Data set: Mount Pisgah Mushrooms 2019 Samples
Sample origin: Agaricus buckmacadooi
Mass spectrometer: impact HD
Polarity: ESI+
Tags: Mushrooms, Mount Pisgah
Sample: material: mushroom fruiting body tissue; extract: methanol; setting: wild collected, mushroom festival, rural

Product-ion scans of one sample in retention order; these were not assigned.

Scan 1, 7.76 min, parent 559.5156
Product m/z | 123.0178 | 124.0504 | 173.9913 | 181.0642 | 197.0589 | 205.0516 | 237.0967 | 264.2539 | 265.2624 | 331.0113 | 499.2350 | 499.2739 | 557.4885 | 559.5170
Abundance | 2 | 2 | 3 | 3 | 2 | 2 | 4 | 3 | 2 | 2 | 2 | 4 | 7 | 100

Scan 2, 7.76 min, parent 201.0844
Product m/z | 86.0648 | 104.0203 | 115.0283 | 128.1214 | 132.0180 | 147.0304 | 154.1381 | 159.0333 | 159.0644 | 160.0327 | 199.0725 | 201.0840
Abundance | 6 | 13 | 7 | 5 | 10 | 9 | 9 | 37 | 6 | 23 | 5 | 100

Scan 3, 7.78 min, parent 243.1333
Product m/z | 83.0557 | 130.0407 | 132.0573 | 146.0371 | 159.0314 | 162.0669 | 174.0825 | 182.1310 | 200.0761 | 201.0535 | 201.0812 | 213.0854 | 214.0964 | 243.1337
Abundance | 3 | 4 | 3 | 2 | 3 | 2 | 3 | 2 | 38 | 3 | 10 | 6 | 5 | 100

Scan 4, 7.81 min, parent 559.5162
Product m/z | 105.0402 | 122.0690 | 123.0140 | 137.0319 | 162.0303 | 181.0652 | 237.0910 | 252.2596 | 282.2666 | 341.1946 | 361.0274 | 499.2720 | 557.4910 | 559.5149
Abundance | 3 | 2 | 4 | 3 | 2 | 4 | 3 | 2 | 2 | 2 | 2 | 3 | 7 | 100

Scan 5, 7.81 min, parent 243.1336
Product m/z | 117.0307 | 132.0166 | 132.0570 | 133.9487 | 135.0716 | 159.0300 | 172.0431 | 176.0423 | 199.0703 | 200.0744 | 201.0863 | 213.0845 | 214.0932 | 243.1339
Abundance | 4 | 5 | 7 | 4 | 4 | 5 | 5 | 4 | 4 | 37 | 15 | 9 | 5 | 100

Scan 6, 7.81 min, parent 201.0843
Product m/z | 98.0649 | 104.0206 | 105.0074 | 118.0336 | 132.0215 | 132.0576 | 154.1375 | 159.0315 | 160.0304 | 163.0148 | 184.0944 | 188.0179 | 199.0682 | 201.0837
Abundance | 6 | 16 | 10 | 8 | 8 | 7 | 7 | 29 | 14 | 7 | 6 | 7 | 16 | 100

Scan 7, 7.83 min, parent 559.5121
Product m/z | 105.0420 | 122.0686 | 137.0303 | 140.0507 | 162.0261 | 176.0469 | 268.1195 | 341.1934 | 501.3819 | 538.3997 | 557.2683 | 557.3576 | 557.4833 | 559.5149
Abundance | 2 | 2 | 1 | 2 | 2 | 2 | 2 | 3 | 1 | 1 | 2 | 1 | 4 | 100

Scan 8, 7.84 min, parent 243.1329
Product m/z | 143.9500 | 147.0407 | 170.0373 | 176.0544 | 199.0661 | 200.0742 | 201.0822 | 213.0865 | 214.0909 | 243.1339
Abundance | 3 | 3 | 3 | 3 | 7 | 29 | 8 | 9 | 4 | 100

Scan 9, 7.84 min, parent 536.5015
Product m/z | 181.0633 | 184.0534 | 195.0811 | 250.2372 | 256.2474 | 262.2389 | 263.2417 | 264.2570 | 280.2507 | 281.2767 | 282.2686 | 283.2623 | 533.3364 | 534.3798
Abundance | 5 | 6 | 8 | 6 | 8 | 100 | 16 | 8 | 23 | 8 | 24 | 4 | 4 | 6

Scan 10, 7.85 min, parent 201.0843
Product m/z | 77.0054 | 86.0641 | 98.0697 | 104.0205 | 105.0255 | 119.0322 | 131.0443 | 159.0322 | 159.0676 | 160.0289 | 161.0609 | 185.0535 | 188.0237 | 201.0836
Abundance | 7 | 5 | 6 | 20 | 5 | 5 | 5 | 46 | 7 | 10 | 5 | 8 | 8 | 100

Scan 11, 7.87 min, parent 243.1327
Product m/z | 132.0526 | 133.0213 | 133.9497 | 144.0400 | 147.0388 | 158.0246 | 173.9932 | 184.0645 | 199.0646 | 200.0769 | 201.0839 | 213.0856 | 214.0886 | 243.1338
Abundance | 3 | 3 | 3 | 5 | 3 | 3 | 4 | 3 | 6 | 33 | 17 | 10 | 7 | 100

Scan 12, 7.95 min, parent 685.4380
Product m/z | 133.9935 | 162.0282 | 179.1260 | 193.0635 | 200.9540 | 310.2931 | 379.1653 | 539.9988 | 565.5604 | 622.0267 | 664.6141 | 683.5380 | 683.6414 | 685.4360
Abundance | 6 | 4 | 4 | 5 | 5 | 4 | 3 | 4 | 3 | 23 | 5 | 10 | 5 | 100

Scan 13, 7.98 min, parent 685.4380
Product m/z | 123.0554 | 140.0413 | 176.9981 | 191.0178 | 248.0791 | 309.3171 | 347.2438 | 622.0325 | 682.4747 | 683.4025 | 683.5394 | 683.6011 | 683.6335 | 685.4374
Abundance | 3 | 3 | 3 | 5 | 3 | 3 | 3 | 14 | 4 | 5 | 8 | 3 | 4 | 100

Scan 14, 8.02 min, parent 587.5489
Product m/z | 123.0175 | 132.9613 | 161.0600 | 176.0444 | 237.0966 | 253.1302 | 329.1526 | 437.1895 | 558.0115 | 584.2728 | 585.3408 | 585.4529 | 585.5186 | 587.5484
Abundance | 2 | 1 | 1 | 3 | 1 | 1 | 1 | 1 | 1 | 2 | 2 | 2 | 3 | 100

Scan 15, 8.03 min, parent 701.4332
Product m/z | 184.9603 | 223.0760 | 341.1977 | 403.1880 | 631.4907 | 632.4948 | 644.0095 | 645.3719 | 646.3741 | 647.3661 | 698.5875 | 699.3907 | 699.5161 | 699.5876
Abundance | 5 | 6 | 7 | 5 | 13 | 10 | 10 | 100 | 48 | 6 | 5 | 6 | 5 | 14

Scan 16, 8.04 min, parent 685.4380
Product m/z | 80.9149 | 123.0136 | 176.0476 | 179.0854 | 181.0640 | 184.9618 | 211.0799 | 349.2618 | 622.0278 | 622.5306 | 625.4901 | 683.5176 | 683.6464 | 685.4366
Abundance | 4 | 4 | 6 | 4 | 4 | 4 | 5 | 4 | 15 | 9 | 6 | 10 | 4 | 100

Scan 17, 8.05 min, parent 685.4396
Product m/z | 109.0786 | 133.9955 | 176.0462 | 181.0631 | 205.0607 | 255.0995 | 310.3038 | 437.1960 | 622.0294 | 626.4876 | 683.5186 | 683.5621 | 683.6296 | 685.4376
Abundance | 4 | 5 | 3 | 6 | 3 | 4 | 4 | 6 | 6 | 7 | 14 | 9 | 5 | 100

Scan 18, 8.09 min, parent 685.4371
Product m/z | 123.0895 | 164.0045 | 176.0448 | 191.0211 | 205.0505 | 235.1156 | 237.0917 | 265.0881 | 295.1023 | 622.0270 | 683.4150 | 683.5192 | 683.6304 | 685.4370
Abundance | 6 | 4 | 4 | 4 | 6 | 6 | 6 | 4 | 5 | 12 | 4 | 11 | 10 | 100

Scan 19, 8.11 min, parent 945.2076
Product m/z | 96.8900 | 184.0735 | 221.0636 | 279.2213 | 511.2146 | 941.7288 | 941.8312 | 942.7171 | 943.6674 | 945.2086
Abundance | 5 | 5 | 5 | 6 | 6 | 5 | 5 | 5 | 12 | 100

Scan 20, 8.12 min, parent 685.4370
Product m/z | 122.0713 | 123.0152 | 200.8428 | 205.0502 | 341.1966 | 383.1074 | 437.1847 | 560.5168 | 622.0251 | 625.4782 | 683.3577 | 683.5351 | 683.6345 | 685.4354
Abundance | 4 | 5 | 4 | 4 | 5 | 4 | 4 | 4 | 13 | 7 | 4 | 12 | 13 | 100

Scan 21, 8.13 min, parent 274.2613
Product m/z | 70.0326 | 88.0462 | 91.0213 | 105.0401 | 106.0579 | 117.0444 | 203.0731 | 215.0754 | 218.0893 | 230.2278 | 254.2337 | 256.2521 | 272.1606 | 274.2615
Abundance | 5 | 9 | 3 | 5 | 12 | 5 | 3 | 3 | 4 | 4 | 4 | 17 | 5 | 100

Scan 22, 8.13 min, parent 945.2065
Product m/z | 309.1556 | 345.0460 | 533.2868 | 760.4658 | 941.7772 | 942.8351 | 943.6949 | 945.2049
Abundance | 3 | 4 | 3 | 5 | 4 | 4 | 5 | 100

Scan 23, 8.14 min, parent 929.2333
Product m/z | 223.0511 | 284.9968 | 299.0475 | 355.0616 | 356.0632 | 357.0587 | 371.0902 | 373.0851 | 429.0871 | 430.0888 | 925.7838 | 926.7863 | 927.7311 | 929.2310
Abundance | 3 | 3 | 4 | 6 | 10 | 8 | 4 | 3 | 3 | 3 | 3 | 3 | 3 | 100

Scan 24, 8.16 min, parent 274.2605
Product m/z | 88.0447 | 91.0234 | 102.0624 | 105.0419 | 106.0584 | 160.0517 | 191.0657 | 200.0789 | 205.0502 | 212.2185 | 254.2310 | 256.2501 | 257.2495 | 274.2601
Abundance | 11 | 2 | 3 | 4 | 7 | 3 | 3 | 3 | 4 | 3 | 5 | 11 | 3 | 100

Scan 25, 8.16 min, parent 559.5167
Product m/z | 123.0151 | 137.0332 | 164.9946 | 176.0441 | 183.0427 | 231.1168 | 255.1089 | 310.1630 | 311.1392 | 499.2752 | 557.2844 | 557.4225 | 557.5042 | 559.5148
Abundance | 2 | 1 | 2 | 3 | 1 | 1 | 1 | 1 | 1 | 2 | 2 | 3 | 3 | 100

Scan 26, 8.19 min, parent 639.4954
Product m/z | 86.0635 | 181.0643 | 190.0306 | 209.0567 | 237.0932 | 251.0675 | 279.1074 | 351.1736 | 381.1439 | 437.1939 | 637.3073 | 637.3441 | 637.3976 | 639.4946
Abundance | 1 | 2 | 1 | 1 | 2 | 1 | 1 | 1 | 1 | 1 | 2 | 3 | 3 | 100

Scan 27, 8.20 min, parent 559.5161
Product m/z | 85.0354 | 123.0516 | 137.0342 | 184.9641 | 193.0663 | 195.0757 | 197.0561 | 206.0239 | 209.0629 | 251.1116 | 557.2681 | 557.3766 | 557.4979 | 559.5159
Abundance | 2 | 2 | 2 | 2 | 2 | 2 | 2 | 2 | 2 | 2 | 3 | 2 | 2 | 100

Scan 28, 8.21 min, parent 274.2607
Product m/z | 70.0309 | 88.0467 | 102.0638 | 106.0571 | 180.0674 | 205.0484 | 212.2221 | 217.0777 | 218.0917 | 230.2304 | 254.2323 | 256.2483 | 272.1638 | 274.2604
Abundance | 5 | 13 | 4 | 7 | 4 | 3 | 4 | 3 | 4 | 8 | 5 | 15 | 5 | 100

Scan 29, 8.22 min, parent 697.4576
Product m/z | 80.9160 | 82.9145 | 120.9424 | 237.0937 | 575.4975 | 576.5075 | 577.5070 | 597.4836 | 598.4848 | 599.4852 | 639.4973 | 640.4990 | 641.5044 | 695.4625
Abundance | 27 | 14 | 10 | 7 | 31 | 12 | 7 | 19 | 9 | 6 | 100 | 58 | 9 | 13

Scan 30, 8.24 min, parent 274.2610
Product m/z | 70.0321 | 88.0460 | 102.0640 | 106.0587 | 117.0436 | 155.0615 | 212.2206 | 230.1208 | 230.2290 | 254.2347 | 256.2490 | 257.2596 | 272.1637 | 274.2595
Abundance | 3 | 11 | 4 | 5 | 4 | 3 | 6 | 4 | 5 | 5 | 16 | 4 | 3 | 100

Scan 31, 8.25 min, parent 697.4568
Product m/z | 80.9161 | 82.9141 | 120.9397 | 123.0171 | 176.0450 | 221.1026 | 575.5004 | 576.5043 | 597.4841 | 598.4824 | 639.4955 | 640.4995 | 641.5112 | 695.4617
Abundance | 36 | 11 | 5 | 5 | 3 | 4 | 8 | 6 | 17 | 5 | 100 | 40 | 10 | 9

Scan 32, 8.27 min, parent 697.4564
Product m/z | 80.9160 | 82.9151 | 122.0739 | 123.0148 | 255.1057 | 367.1964 | 575.5077 | 576.5164 | 597.4857 | 598.4984 | 639.4969 | 640.4984 | 641.4999 | 695.4557
Abundance | 20 | 9 | 3 | 5 | 3 | 2 | 12 | 2 | 7 | 2 | 100 | 51 | 11 | 6

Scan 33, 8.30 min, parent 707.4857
Product m/z | 495.2595 | 496.2625 | 551.3226 | 552.3284 | 607.3904 | 608.3949 | 639.4965 | 640.4986 | 641.5042 | 642.4935 | 663.4465 | 704.5641 | 705.6097 | 707.4856
Abundance | 4 | 2 | 7 | 3 | 7 | 3 | 100 | 49 | 11 | 2 | 7 | 2 | 2 | 2

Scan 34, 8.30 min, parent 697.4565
Product m/z | 80.9159 | 82.9134 | 120.9385 | 267.1085 | 433.2224 | 575.5010 | 576.5061 | 597.4872 | 598.4852 | 639.4971 | 640.4994 | 641.5114 | 695.3928 | 695.4645
Abundance | 25 | 14 | 4 | 4 | 3 | 14 | 6 | 14 | 7 | 100 | 48 | 11 | 4 | 8

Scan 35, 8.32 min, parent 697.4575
Product m/z | 80.9162 | 82.9126 | 120.9401 | 162.0285 | 575.4982 | 576.4994 | 597.4866 | 598.4807 | 639.4966 | 640.5021 | 641.5000 | 695.3428 | 695.4634 | 695.6422
Abundance | 40 | 6 | 8 | 4 | 10 | 5 | 17 | 7 | 100 | 62 | 8 | 4 | 10 | 5

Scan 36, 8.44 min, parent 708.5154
Product m/z | 176.0462 | 439.1968 | 495.2619 | 496.2663 | 551.3268 | 552.3303 | 607.3903 | 608.3947 | 609.3986 | 611.4677 | 639.4999 | 663.4545 | 664.4583 | 665.4624
Abundance | 6 | 14 | 68 | 21 | 100 | 35 | 90 | 34 | 9 | 5 | 9 | 78 | 42 | 10

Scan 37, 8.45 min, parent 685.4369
Product m/z | 685.3151 | 685.4365 | 685.5337
Abundance | 1 | 100 | 1

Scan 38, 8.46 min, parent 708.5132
Product m/z | 439.1944 | 440.2018 | 495.2625 | 496.2666 | 497.2657 | 551.3263 | 552.3275 | 553.3309 | 607.3903 | 608.3941 | 609.3976 | 663.4539 | 664.4557 | 665.4590
Abundance | 10 | 8 | 73 | 22 | 5 | 90 | 39 | 8 | 100 | 43 | 5 | 89 | 44 | 8

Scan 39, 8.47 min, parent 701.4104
Product m/z | 133.9958 | 137.0326 | 148.9966 | 176.0440 | 197.0572 | 253.0876 | 353.1852 | 562.5247 | 640.5022 | 698.6358 | 699.4310 | 699.5301 | 699.6166 | 701.4146
Abundance | 4 | 5 | 4 | 5 | 3 | 4 | 3 | 5 | 4 | 6 | 4 | 4 | 7 | 100

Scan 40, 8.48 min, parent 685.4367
Product m/z | 683.6114 | 685.4367
Abundance | 1 | 100

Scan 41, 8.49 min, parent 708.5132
Product m/z | 439.1962 | 440.2073 | 495.2627 | 496.2659 | 497.2718 | 551.3260 | 552.3295 | 553.3317 | 607.3898 | 608.3924 | 609.3951 | 663.4546 | 664.4559 | 665.4618
Abundance | 12 | 4 | 71 | 30 | 6 | 100 | 39 | 8 | 85 | 44 | 9 | 77 | 41 | 7

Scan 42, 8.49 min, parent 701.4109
Product m/z | 96.8930 | 128.0484 | 134.0036 | 176.0463 | 191.0108 | 191.0444 | 267.0966 | 309.1552 | 349.1914 | 645.0475 | 698.6116 | 699.5802 | 699.6188 | 701.4105
Abundance | 3 | 2 | 3 | 5 | 3 | 3 | 3 | 2 | 4 | 3 | 3 | 5 | 5 | 100

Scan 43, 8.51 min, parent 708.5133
Product m/z | 439.1982 | 440.2021 | 495.2627 | 496.2664 | 497.2659 | 551.3250 | 552.3303 | 553.3319 | 607.3905 | 608.3934 | 609.3946 | 663.4530 | 664.4556 | 665.4614
Abundance | 16 | 6 | 86 | 30 | 5 | 100 | 39 | 6 | 97 | 45 | 10 | 79 | 41 | 7

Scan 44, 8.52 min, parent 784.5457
Product m/z | 105.0414 | 122.0704 | 123.0713 | 124.0605 | 125.0624 | 184.0533 | 495.2622 | 496.2670 | 551.3251 | 552.3277 | 607.3899 | 608.3921 | 663.4545 | 664.4573
Abundance | 91 | 100 | 13 | 50 | 7 | 73 | 30 | 10 | 31 | 15 | 47 | 28 | 39 | 26

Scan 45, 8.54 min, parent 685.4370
Product m/z | 685.4365
Abundance | 100

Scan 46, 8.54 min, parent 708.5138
Product m/z | 439.1992 | 440.1990 | 495.2624 | 496.2654 | 497.2683 | 551.3260 | 552.3311 | 553.3333 | 607.3902 | 608.3931 | 609.3991 | 663.4529 | 664.4565 | 665.4631
Abundance | 13 | 3 | 79 | 29 | 4 | 100 | 36 | 5 | 95 | 38 | 9 | 78 | 35 | 8

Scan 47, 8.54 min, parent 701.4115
Product m/z | 162.0283 | 176.0433 | 181.0622 | 351.1647 | 643.5741 | 698.4386 | 698.5546 | 699.3262 | 699.5593 | 699.6325 | 701.4103
Abundance | 2 | 3 | 1 | 2 | 2 | 1 | 2 | 1 | 4 | 4 | 100

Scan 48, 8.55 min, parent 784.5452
Product m/z | 105.0415 | 106.0461 | 122.0700 | 124.0606 | 184.0528 | 495.2670 | 496.2694 | 551.3264 | 552.3309 | 607.3912 | 608.3930 | 609.3970 | 663.4557 | 664.4555
Abundance | 87 | 12 | 100 | 55 | 90 | 19 | 9 | 36 | 16 | 39 | 22 | 9 | 34 | 12

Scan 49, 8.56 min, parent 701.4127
Product m/z | 160.0126 | 162.0295 | 197.0598 | 200.9571 | 225.0685 | 267.1083 | 698.3494 | 698.4271 | 698.6414 | 699.3504 | 699.4856 | 699.5483 | 699.6275 | 701.4149
Abundance | 4 | 7 | 4 | 3 | 3 | 3 | 3 | 4 | 4 | 7 | 4 | 11 | 8 | 100

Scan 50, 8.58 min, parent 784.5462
Product m/z | 105.0402 | 122.0707 | 124.0613 | 184.0532 | 185.0568 | 551.3284 | 607.3868 | 608.3977 | 663.4472 | 664.4526 | 739.4185 | 781.4789 | 782.5690 | 782.7280
Abundance | 23 | 43 | 25 | 100 | 6 | 15 | 11 | 6 | 13 | 7 | 6 | 5 | 8 | 8

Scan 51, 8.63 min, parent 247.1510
Product m/z | 105.0400 | 118.9480 | 124.0604 | 135.9528 | 148.0636 | 165.0891 | 228.2149 | 245.1492
Abundance | 6 | 9 | 100 | 9 | 17 | 7 | 8 | 7

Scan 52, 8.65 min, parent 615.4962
Product m/z | 146.9005 | 162.0284 | 176.0447 | 192.0178 | 195.0820 | 209.0587 | 251.1097 | 282.2666 | 293.1742 | 295.1303 | 357.1892 | 613.3577 | 613.5674 | 615.4977
Abundance | 2 | 3 | 6 | 2 | 2 | 2 | 2 | 4 | 2 | 2 | 2 | 2 | 5 | 100

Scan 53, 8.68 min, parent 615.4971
Product m/z | 137.0708 | 162.0287 | 173.9922 | 183.1211 | 197.0600 | 237.0942 | 269.1188 | 281.2770 | 282.2646 | 299.2944 | 559.5004 | 613.2819 | 613.5436 | 615.4958
Abundance | 2 | 3 | 2 | 2 | 2 | 2 | 2 | 3 | 2 | 4 | 3 | 3 | 4 | 100

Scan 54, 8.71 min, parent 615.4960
Product m/z | 123.0161 | 197.0591 | 255.1058 | 281.2793 | 282.2684 | 299.2975 | 300.2957 | 309.1337 | 537.5353 | 559.5150 | 613.3625 | 613.5099 | 613.5493 | 615.4955
Abundance | 2 | 2 | 2 | 3 | 3 | 3 | 1 | 1 | 3 | 4 | 2 | 3 | 4 | 100

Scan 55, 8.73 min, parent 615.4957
Product m/z | 176.0388 | 197.0591 | 255.1111 | 281.2874 | 282.2657 | 283.2699 | 299.2913 | 300.2943 | 537.5273 | 559.5101 | 560.5339 | 613.3336 | 613.5526 | 615.4943
Abundance | 1 | 1 | 1 | 1 | 4 | 2 | 5 | 1 | 1 | 4 | 1 | 1 | 3 | 100

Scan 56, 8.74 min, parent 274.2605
Product m/z | 70.0311 | 88.0471 | 102.0638 | 106.0585 | 117.0444 | 162.0281 | 191.0643 | 203.0685 | 230.1223 | 254.2380 | 256.2481 | 257.2547 | 272.1293 | 274.2608
Abundance | 4 | 10 | 4 | 11 | 4 | 3 | 5 | 3 | 5 | 4 | 22 | 4 | 3 | 100

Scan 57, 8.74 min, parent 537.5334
Product m/z | 176.0505 | 256.2505 | 281.2818 | 282.2665 | 283.2686 | 284.2741 | 299.2929 | 300.2964 | 311.2811 | 499.2677 | 537.5311
Abundance | 1 | 1 | 17 | 100 | 24 | 3 | 19 | 5 | 1 | 1 | 3

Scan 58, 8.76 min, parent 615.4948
Product m/z | 162.0281 | 184.9615 | 281.2859 | 282.2687 | 283.2707 | 299.2890 | 559.5156 | 560.5244 | 612.3439 | 613.2866 | 613.3297 | 613.4373 | 613.5511 | 615.4945
Abundance | 3 | 2 | 2 | 6 | 3 | 2 | 9 | 3 | 2 | 2 | 2 | 2 | 5 | 100

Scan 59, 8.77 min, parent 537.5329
Product m/z | 123.0179 | 176.0454 | 281.2809 | 282.2666 | 283.2702 | 284.2763 | 299.2934 | 300.2953 | 310.2982 | 341.1985 | 499.2744 | 535.2872 | 535.3290 | 537.5305
Abundance | 2 | 2 | 19 | 100 | 19 | 2 | 20 | 5 | 2 | 2 | 2 | 2 | 1 | 3

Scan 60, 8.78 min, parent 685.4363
Product m/z | 104.0781 | 123.0154 | 158.9432 | 162.0300 | 176.0449 | 310.2990 | 559.5149 | 615.4954 | 616.4964 | 617.4951 | 683.2825 | 683.4153 | 683.5839 | 685.4357
Abundance | 2 | 2 | 1 | 1 | 3 | 1 | 2 | 25 | 8 | 3 | 1 | 1 | 2 | 100

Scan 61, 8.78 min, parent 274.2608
Product m/z | 88.0470 | 100.0463 | 105.0414 | 106.0596 | 146.0400 | 191.0622 | 205.0473 | 205.0846 | 233.1064 | 254.2362 | 256.2482 | 257.2533 | 272.1556 | 274.2606
Abundance | 4 | 4 | 3 | 5 | 2 | 2 | 4 | 2 | 2 | 3 | 18 | 2 | 2 | 100

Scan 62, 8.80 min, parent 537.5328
Product m/z | 176.0493 | 262.2384 | 281.1219 | 281.2824 | 282.2668 | 283.2704 | 284.2787 | 299.2941 | 300.2935 | 311.2793 | 499.2764 | 535.3152 | 535.3753 | 537.5287
Abundance | 4 | 3 | 3 | 11 | 100 | 15 | 6 | 18 | 5 | 7 | 4 | 5 | 3 | 4

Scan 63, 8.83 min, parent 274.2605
Product m/z | 88.0444 | 91.0243 | 102.0624 | 106.0585 | 115.0266 | 123.0535 | 200.1074 | 205.0475 | 218.0897 | 233.1118 | 254.2354 | 256.2488 | 272.1629 | 274.2604
Abundance | 14 | 4 | 4 | 13 | 4 | 3 | 3 | 4 | 9 | 6 | 6 | 18 | 6 | 100

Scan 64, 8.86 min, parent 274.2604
Product m/z | 88.0438 | 102.0618 | 106.0574 | 132.0592 | 148.0612 | 161.0619 | 178.0550 | 205.0488 | 226.2362 | 230.1247 | 254.2289 | 256.2478 | 272.1659 | 274.2601
Abundance | 10 | 5 | 9 | 4 | 6 | 2 | 2 | 5 | 2 | 4 | 5 | 17 | 3 | 100

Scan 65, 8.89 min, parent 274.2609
Product m/z | 88.0443 | 102.0628 | 105.0427 | 106.0568 | 133.0676 | 145.0263 | 205.0509 | 213.0841 | 218.0916 | 230.2332 | 235.0731 | 256.2486 | 257.2529 | 274.2602
Abundance | 12 | 4 | 4 | 8 | 4 | 4 | 5 | 5 | 8 | 5 | 5 | 25 | 4 | 100

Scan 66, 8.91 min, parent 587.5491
Product m/z | 133.9944 | 148.9624 | 162.0261 | 176.0485 | 181.0606 | 190.0282 | 191.0216 | 237.0941 | 339.1786 | 341.2063 | 437.1892 | 585.3198 | 585.5339 | 587.5479
Abundance | 2 | 1 | 2 | 3 | 2 | 1 | 2 | 2 | 2 | 2 | 1 | 2 | 5 | 100

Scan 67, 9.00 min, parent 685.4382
Product m/z | 176.0461 | 184.9581 | 264.2551 | 265.2406 | 282.2674 | 283.2663 | 300.2784 | 559.5124 | 630.6259 | 648.6298 | 666.6375 | 667.6480 | 683.6273 | 685.4369
Abundance | 4 | 2 | 6 | 3 | 14 | 3 | 5 | 3 | 3 | 4 | 10 | 7 | 4 | 100

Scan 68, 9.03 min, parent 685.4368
Product m/z | 104.0792 | 176.0443 | 264.2535 | 265.2562 | 282.2663 | 283.2698 | 300.2780 | 648.6251 | 649.6332 | 666.6382 | 667.6535 | 668.6611 | 683.6317 | 685.4379
Abundance | 3 | 8 | 11 | 3 | 15 | 5 | 7 | 4 | 4 | 15 | 8 | 3 | 4 | 100

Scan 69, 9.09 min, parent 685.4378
Product m/z | 176.0452 | 264.2540 | 265.2278 | 282.2670 | 283.2718 | 300.2816 | 301.2863 | 547.4700 | 548.4688 | 648.6251 | 649.6281 | 666.6467 | 667.6451 | 685.4381
Abundance | 5 | 12 | 5 | 26 | 4 | 5 | 5 | 9 | 5 | 6 | 6 | 20 | 10 | 100

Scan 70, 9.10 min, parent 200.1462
Product m/z | 95.0294 | 104.0219 | 115.9530 | 116.9482 | 117.0297 | 128.1166 | 130.0391 | 131.9486 | 132.0546 | 132.9446 | 154.1361 | 156.1525 | 159.0326 | 188.0192
Abundance | 15 | 59 | 24 | 29 | 29 | 24 | 18 | 15 | 31 | 41 | 28 | 18 | 100 | 21

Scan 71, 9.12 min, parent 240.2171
Product m/z | 109.0729 | 128.1196 | 131.0463 | 132.0559 | 176.0464 | 198.2020 | 199.2080 | 200.0758 | 213.0852
Abundance | 15 | 13 | 14 | 21 | 14 | 100 | 24 | 64 | 37

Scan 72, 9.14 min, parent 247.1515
Product m/z | 83.0285 | 107.0326 | 124.0611 | 125.0642 | 135.0710 | 135.9477 | 148.0630 | 148.0882 | 165.0633 | 172.0540 | 187.0714 | 189.1078 | 245.0798 | 245.1435
Abundance | 4 | 9 | 100 | 12 | 5 | 4 | 29 | 4 | 4 | 4 | 5 | 4 | 4 | 5

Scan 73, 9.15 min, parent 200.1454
Product m/z | 104.0212 | 115.0268 | 115.9518 | 116.9464 | 119.0320 | 131.9496 | 132.0546 | 132.9448 | 142.9409 | 144.0574 | 154.1359 | 156.1528 | 159.0331 | 160.0407
Abundance | 27 | 25 | 31 | 29 | 22 | 25 | 29 | 31 | 22 | 23 | 27 | 24 | 100 | 34

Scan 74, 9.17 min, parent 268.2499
Product m/z | 80.9168 | 83.0529 | 95.0568 | 133.9919 | 136.0366 | 137.0380 | 186.1973 | 218.0837 | 224.2157 | 226.2357 | 227.2393 | 268.2491
Abundance | 12 | 16 | 16 | 10 | 93 | 14 | 17 | 9 | 9 | 100 | 31 | 24

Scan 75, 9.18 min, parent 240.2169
Product m/z | 97.0737 | 104.9656 | 132.9448 | 160.0546 | 198.2016 | 200.0758 | 201.0843 | 213.0824 | 238.1441
Abundance | 14 | 13 | 18 | 26 | 100 | 70 | 32 | 11 | 13

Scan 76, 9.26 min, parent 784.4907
Product m/z | 167.9586 | 184.0533 | 185.0570 | 185.9699 | 207.9804 | 226.9350 | 325.2005 | 439.2171 | 504.2446 | 505.2451 | 599.4993 | 741.4485 | 782.5690 | 784.4897
Abundance | 6 | 67 | 4 | 4 | 5 | 2 | 7 | 8 | 10 | 3 | 2 | 2 | 5 | 100

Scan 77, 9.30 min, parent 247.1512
Product m/z | 83.0288 | 107.0312 | 124.0606 | 125.0647 | 136.9590 | 145.9420 | 148.0637 | 149.0656 | 165.0920
Abundance | 2 | 6 | 100 | 6 | 2 | 1 | 20 | 2 | 11

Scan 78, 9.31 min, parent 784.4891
Product m/z | 124.9753 | 167.9584 | 184.0535 | 185.0563 | 185.9692 | 207.9809 | 325.2017 | 439.2215 | 504.2401 | 599.5026 | 782.5706 | 784.4901
Abundance | 1 | 3 | 100 | 6 | 2 | 3 | 2 | 3 | 3 | 3 | 7 | 32

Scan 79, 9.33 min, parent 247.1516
Product m/z | 83.0298 | 107.0325 | 117.9356 | 124.0606 | 125.0643 | 135.9486 | 138.9567 | 145.9420 | 148.0632 | 148.9504 | 163.9431 | 165.0921 | 189.0938 | 194.8499
Abundance | 3 | 11 | 2 | 100 | 7 | 6 | 4 | 6 | 20 | 2 | 2 | 11 | 4 | 2

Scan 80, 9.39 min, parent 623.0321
Product m/z | 331.9453 | 351.9533 | 393.9637 | 413.9699 | 415.9651 | 455.9838 | 457.9765 | 475.9909 | 477.9854 | 540.0051 | 541.0086 | 558.0161 | 623.0314
Abundance | 7 | 6 | 16 | 10 | 7 | 14 | 6 | 16 | 31 | 77 | 10 | 21 | 100

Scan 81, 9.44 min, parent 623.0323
Product m/z | 331.9458 | 351.9513 | 353.9496 | 393.9639 | 413.9709 | 415.9669 | 455.9819 | 457.9792 | 475.9895 | 477.9855 | 540.0044 | 541.0070 | 558.0159 | 623.0320
Abundance | 5 | 6 | 4 | 14 | 7 | 8 | 11 | 4 | 12 | 27 | 72 | 7 | 26 | 100

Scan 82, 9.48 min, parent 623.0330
Product m/z | 289.9307 | 331.9452 | 351.9509 | 393.9650 | 413.9726 | 415.9684 | 455.9854 | 475.9907 | 477.9837 | 478.9856 | 540.0032 | 541.0046 | 558.0150 | 623.0317
Abundance | 5 | 9 | 6 | 14 | 9 | 8 | 11 | 18 | 31 | 5 | 73 | 9 | 22 | 100

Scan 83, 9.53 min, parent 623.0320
Product m/z | 289.9309 | 331.9453 | 351.9507 | 393.9645 | 413.9713 | 415.9665 | 455.9835 | 457.9777 | 475.9897 | 477.9842 | 540.0037 | 541.0056 | 558.0155 | 623.0309
Abundance | 5 | 7 | 6 | 15 | 11 | 11 | 11 | 4 | 14 | 26 | 76 | 11 | 25 | 100

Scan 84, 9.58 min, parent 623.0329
Product m/z | 331.9464 | 351.9532 | 373.9571 | 393.9641 | 413.9725 | 415.9662 | 455.9845 | 457.9764 | 475.9887 | 477.9854 | 540.0042 | 541.0072 | 558.0148 | 623.0317
Abundance | 9 | 5 | 4 | 14 | 12 | 11 | 11 | 5 | 15 | 30 | 73 | 7 | 25 | 100

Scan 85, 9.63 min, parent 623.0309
Product m/z | 289.9306 | 331.9450 | 351.9528 | 353.9436 | 393.9636 | 413.9720 | 415.9656 | 455.9815 | 475.9892 | 477.9864 | 540.0038 | 541.0097 | 558.0155 | 623.0320
Abundance | 4 | 7 | 6 | 4 | 14 | 10 | 9 | 14 | 17 | 24 | 72 | 9 | 21 | 100
